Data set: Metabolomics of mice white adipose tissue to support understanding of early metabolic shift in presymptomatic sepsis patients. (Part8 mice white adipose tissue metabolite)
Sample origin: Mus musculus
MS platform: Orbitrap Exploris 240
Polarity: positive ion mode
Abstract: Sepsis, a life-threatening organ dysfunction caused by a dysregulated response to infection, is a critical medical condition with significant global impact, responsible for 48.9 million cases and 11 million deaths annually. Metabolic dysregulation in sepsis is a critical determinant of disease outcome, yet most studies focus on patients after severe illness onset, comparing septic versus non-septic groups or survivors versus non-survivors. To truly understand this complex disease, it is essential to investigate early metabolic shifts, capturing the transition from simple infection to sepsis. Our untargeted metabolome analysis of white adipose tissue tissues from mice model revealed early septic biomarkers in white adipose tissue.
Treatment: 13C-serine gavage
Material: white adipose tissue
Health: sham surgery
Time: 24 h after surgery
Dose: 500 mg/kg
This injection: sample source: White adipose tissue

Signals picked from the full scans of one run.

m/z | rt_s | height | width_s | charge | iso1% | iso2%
759.297 | 397 | 4.4e5 | 3 | - | - | -
853.832 | 397 | 4.3e5 | 3 | - | - | -
782.107 | 397 | 4.1e5 | 4 | 3 | 73 | -
659.421 | 397 | 4.0e5 | 3 | 3 | 109 | -
716.896 | 397 | 4.0e5 | 4 | - | - | -
574.651 | 397 | 3.7e5 | 3 | 3 | 81 | -
748.399 | 397 | 3.7e5 | 4 | - | - | -
747.728 | 397 | 2.8e5 | 3 | - | - | -
611.328 | 397 | 2.6e5 | 7 | - | - | -
415.196 | 397 | 2.4e5 | 5 | - | - | -
171.102 | 397 | 2.4e5 | 8 | - | - | -
633.536 | 397 | 2.3e5 | 3 | - | - | -
628.344 | 398 | 1.1e6 | 3 | 2 | 60 | -
671.446 | 398 | 9.7e5 | 3 | - | - | -
838.437 | 398 | 7.1e5 | 3 | 3 | 91 | -
568.346 | 398 | 5.3e5 | 3 | 2 | 53 | -
733.190 | 398 | 4.5e5 | 3 | - | - | -
586.340 | 398 | 4.4e5 | 3 | - | - | -
553.659 | 398 | 4.1e5 | 3 | 3 | 107 | -
187.096 | 398 | 3.4e5 | 3 | - | - | -
634.135 | 398 | 3.1e5 | 3 | - | - | -
389.240 | 398 | 3.0e5 | 4 | - | - | -
693.427 | 398 | 2.7e5 | 3 | - | - | -
169.086 | 398 | 2.6e5 | 3 | - | - | -
774.106 | 398 | 2.1e5 | 3 | - | - | -
741.186 | 398 | 2.0e5 | 5 | - | - | -
359.229 | 399 | 1.6e6 | 3 | - | - | -
399.128 | 399 | 8.1e5 | 2 | - | - | -
669.002 | 399 | 7.3e5 | 3 | 3 | 107 | -
680.362 | 399 | 4.9e5 | 5 | 3 | 91 | -
627.677 | 399 | 4.6e5 | 3 | - | - | -
621.394 | 399 | 4.5e5 | 3 | - | - | -
436.737 | 399 | 3.7e5 | 3 | 2 | 86 | -
381.211 | 399 | 2.9e5 | 4 | - | - | -
527.822 | 399 | 2.7e5 | 3 | - | - | -
212.118 | 399 | 1.6e6 | 3 | - | - | -
373.245 | 399 | 1.5e6 | 4 | 1 | 19 | -
646.347 | 399 | 8.9e5 | 3 | 2 | 77 | -
318.202 | 399 | 6.8e5 | 8 | - | - | -
395.227 | 399 | 6.3e5 | 3 | - | - | -
